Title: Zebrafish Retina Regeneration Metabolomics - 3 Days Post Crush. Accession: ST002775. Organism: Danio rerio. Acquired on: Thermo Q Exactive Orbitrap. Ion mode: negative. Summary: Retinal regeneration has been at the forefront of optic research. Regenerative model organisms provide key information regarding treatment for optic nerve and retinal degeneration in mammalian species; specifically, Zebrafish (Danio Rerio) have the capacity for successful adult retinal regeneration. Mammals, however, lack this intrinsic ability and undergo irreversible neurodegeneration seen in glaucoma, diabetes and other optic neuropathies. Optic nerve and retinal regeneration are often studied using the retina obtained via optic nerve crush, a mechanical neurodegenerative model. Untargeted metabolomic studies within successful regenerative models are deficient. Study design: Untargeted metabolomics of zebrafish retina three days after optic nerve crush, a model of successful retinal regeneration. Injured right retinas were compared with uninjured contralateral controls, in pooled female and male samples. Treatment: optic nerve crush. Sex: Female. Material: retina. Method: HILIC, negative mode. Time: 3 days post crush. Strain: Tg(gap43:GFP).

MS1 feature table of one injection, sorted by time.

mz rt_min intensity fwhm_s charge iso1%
164.839 0.13 9.0e4 24 - -
199.097 0.13 6.3e4 111 - -
312.899 0.15 4.6e4 8 - -
314.929 0.17 1.5e5 128 - -
141.020 0.18 7.0e4 16 - -
270.004 0.18 5.3e4 17 - -
220.147 0.18 4.6e4 85 - -
146.982 0.18 4.2e4 15 - -
228.945 0.18 4.2e4 24 - -
374.895 0.20 6.0e4 128 - -
227.973 0.20 4.7e4 12 - -
239.068 0.20 4.5e4 5 - -
168.836 0.20 3.9e4 7 - -
223.933 0.20 3.8e4 14 - -
263.940 0.22 1.9e5 149 - -
256.961 0.22 8.7e4 61 - -
257.984 0.22 5.3e4 17 - -
136.862 0.24 6.1e4 9 - -
174.954 0.24 4.6e4 18 - -
139.003 0.25 6.0e4 14 - -
126.019 0.25 4.5e4 9 - -
223.134 0.25 4.5e4 9 - -
148.023 0.25 4.4e4 9 - -
111.044 0.27 3.4e4 12 - -
117.932 0.29 1.0e5 18 - -
202.906 0.29 8.0e4 9 - -
116.006 0.29 3.7e4 28 - -
181.966 0.31 3.8e4 7 - -
336.797 0.31 3.8e4 7 - -
113.054 0.32 3.9e4 20 - -
124.987 0.32 3.8e4 10 - -
294.889 0.34 4.2e4 27 - -
169.025 0.34 3.9e4 9 - -
170.090 0.34 3.7e4 17 - -
235.171 0.34 3.6e4 9 - -
170.939 0.36 3.8e4 15 - -
227.973 0.38 4.5e4 7 - -
337.237 0.38 4.1e4 15 - -
235.121 0.38 4.1e4 8 - -
131.019 0.38 3.8e4 7 - -
176.127 0.38 3.6e4 8 - -
87.726 0.39 4.3e4 13 - -
202.906 0.43 7.1e4 7 - -
146.053 0.43 3.8e4 9 - -
175.024 0.45 3.8e4 19 - -
113.035 0.46 4.4e4 23 - -
226.109 0.48 5.2e4 22 - -
176.082 0.48 4.0e4 17 - -
119.024 0.50 4.0e4 20 - -
207.946 0.50 3.2e4 9 - -
80.011 0.52 3.7e4 15 - -
255.822 0.52 3.0e4 8 - -
202.906 0.53 8.1e4 16 - -
112.039 0.53 3.8e4 17 - -
174.954 0.55 4.7e4 10 - -
270.003 0.55 3.0e4 5 - -
216.013 0.57 3.9e4 24 - -
134.035 0.57 3.9e4 14 - -
168.890 0.57 3.0e4 9 - -
116.915 0.60 8.4e4 25 - -
201.113 0.60 5.1e4 40 - -
208.098 0.60 3.2e4 12 - -
148.095 0.62 5.0e4 38 - -
161.935 0.62 4.6e4 29 - -
94.004 0.62 4.6e4 48 - -
107.035 0.62 3.9e4 10 - -
223.028 0.64 2.5e5 9 - -
297.048 0.64 6.9e4 4 - -
139.003 0.64 3.4e4 12 - -
336.796 0.64 2.9e4 14 - -
240.059 0.66 1.7e5 5 - -
241.057 0.66 1.1e5 4 - -
116.920 0.66 1.1e5 20 - -
113.988 0.66 5.9e4 19 - -
205.160 0.66 4.5e4 8 - -
199.911 0.66 4.1e4 15 - -
251.148 0.66 3.6e4 10 - -
166.014 0.67 1.4e5 79 - -
312.990 0.67 1.2e5 186 - -
116.947 0.67 6.1e4 23 - -
203.904 0.67 3.9e4 6 - -
389.292 0.69 2.2e5 5 - -
225.062 0.69 1.0e5 4 - -
146.982 0.69 3.3e4 17 - -
136.862 0.71 7.5e4 10 - -
146.053 0.71 3.5e4 12 - -
169.833 0.73 4.9e4 60 - -
253.145 0.73 4.0e4 6 - -
203.020 0.73 3.2e4 15 - -
171.019 0.74 1.3e5 124 - -
221.182 0.74 4.3e4 12 - -
166.993 0.76 4.4e4 36 - -
176.082 0.76 3.6e4 6 - -
124.051 0.76 3.0e4 10 - -
113.035 0.78 5.6e4 21 - -
186.158 0.78 4.3e4 24 - -
133.016 0.78 4.0e4 5 - -
215.129 0.78 3.6e4 17 - -
158.917 0.80 6.3e4 57 - -
154.880 0.80 4.1e4 15 - -
166.062 0.80 3.3e4 17 - -
136.040 0.81 4.3e4 27 - -
238.836 0.81 4.0e4 17 - -
330.166 0.81 3.9e4 14 - -
167.065 0.81 3.8e4 5 - -
177.913 0.81 3.7e4 9 - -
319.232 0.81 3.6e4 9 - -
134.035 0.81 3.4e4 7 - -
283.894 0.81 3.2e4 12 - -
202.906 0.83 8.0e4 21 - -
297.154 0.83 5.3e4 96 - -
342.799 0.83 3.8e4 10 - -
221.030 0.83 3.7e4 10 - -
161.893 0.83 3.1e4 14 - -
148.095 0.85 4.1e4 19 - -
226.109 0.85 4.0e4 27 - -
196.869 0.85 3.7e4 9 - -
251.149 0.87 4.0e4 15 - -
154.998 0.87 3.4e4 16 - -
225.008 0.90 2.6e5 4 - -
278.995 0.90 1.0e5 4 - -
169.025 0.90 3.2e4 6 - -
174.954 0.94 5.3e4 19 - -
465.010 0.94 3.8e4 38 - -
498.971 0.94 3.7e4 12 - -
158.090 0.94 3.5e4 20 - -
105.045 0.95 4.2e4 9 - -
199.911 0.95 4.1e4 7 - -
330.157 0.97 6.7e4 67 - -
239.068 0.97 6.0e4 67 - -
104.024 0.97 5.8e4 9 - -
87.019 0.97 5.0e4 19 - -
154.880 0.97 4.1e4 12 - -
257.240 0.97 3.4e4 7 - -
213.150 0.99 5.8e4 122 - -
203.020 0.99 4.6e4 5 - -
201.113 0.99 4.2e4 36 - -
98.948 0.99 3.9e4 12 - -
146.053 0.99 2.9e4 9 - -
281.249 1.00 1.6e5 183 - -
277.181 1.00 1.1e5 117 - -
305.216 1.00 9.0e4 20 - -
339.201 1.00 7.6e4 68 - -
351.135 1.00 7.0e4 118 - -
164.839 1.00 5.7e4 53 - -
530.467 1.00 5.7e4 19 - -
337.237 1.00 4.8e4 29 - -
393.102 1.00 4.8e4 27 - -
235.122 1.00 4.6e4 20 - -
137.986 1.00 4.4e4 42 - -
176.082 1.00 4.1e4 35 - -
267.074 1.00 3.5e4 6 - -
101.923 1.02 4.1e4 18 - -
216.013 1.04 4.4e4 7 - -
168.890 1.04 3.5e4 14 - -
191.007 1.06 3.6e4 15 - -
257.820 1.06 3.5e4 7 - -
221.122 1.07 7.8e4 26 - -
174.954 1.07 5.5e4 9 - -
297.244 1.11 6.1e4 175 - -
143.034 1.11 5.4e4 96 - -
152.043 1.11 5.1e4 81 - -
179.902 1.11 4.6e4 43 - -
134.080 1.11 4.4e4 38 - -
205.160 1.11 4.0e4 12 - -
228.945 1.11 3.5e4 6 - -
153.030 1.11 3.4e4 10 - -
221.182 1.11 3.3e4 17 - -
331.150 1.13 9.7e4 149 - -
158.947 1.13 5.1e4 36 - -
243.010 1.13 4.4e4 27 - -
203.020 1.13 4.0e4 8 - -
215.129 1.13 3.7e4 10 - -
158.893 1.13 3.6e4 16 - -
202.906 1.14 7.8e4 12 - -
131.019 1.14 4.9e4 49 - -
168.836 1.14 3.7e4 10 - -
215.877 1.14 3.5e4 16 - -
293.946 1.16 4.3e4 8 - -
148.023 1.16 4.3e4 65 - -
264.161 1.16 4.1e4 29 - -
97.977 1.18 5.8e4 16 - -
174.954 1.18 4.1e4 4 - -
210.842 1.18 4.0e4 22 - -
175.024 1.18 3.5e4 5 - -
129.030 1.18 3.4e4 8 - -
395.275 1.20 5.4e4 57 - -
167.834 1.20 5.3e4 49 - -
236.871 1.20 3.6e4 8 - -
161.893 1.20 3.5e4 16 - -
173.118 1.23 1.2e5 17 - -
234.843 1.23 4.0e4 21 - -
138.875 1.25 7.3e4 111 - -
121.040 1.25 4.9e4 12 - -
203.904 1.25 3.9e4 10 - -
164.895 1.25 3.7e4 5 - -
258.845 1.25 3.7e4 17 - -
176.127 1.27 3.5e4 13 - -
168.890 1.27 3.4e4 8 - -
163.039 1.27 3.3e4 5 - -
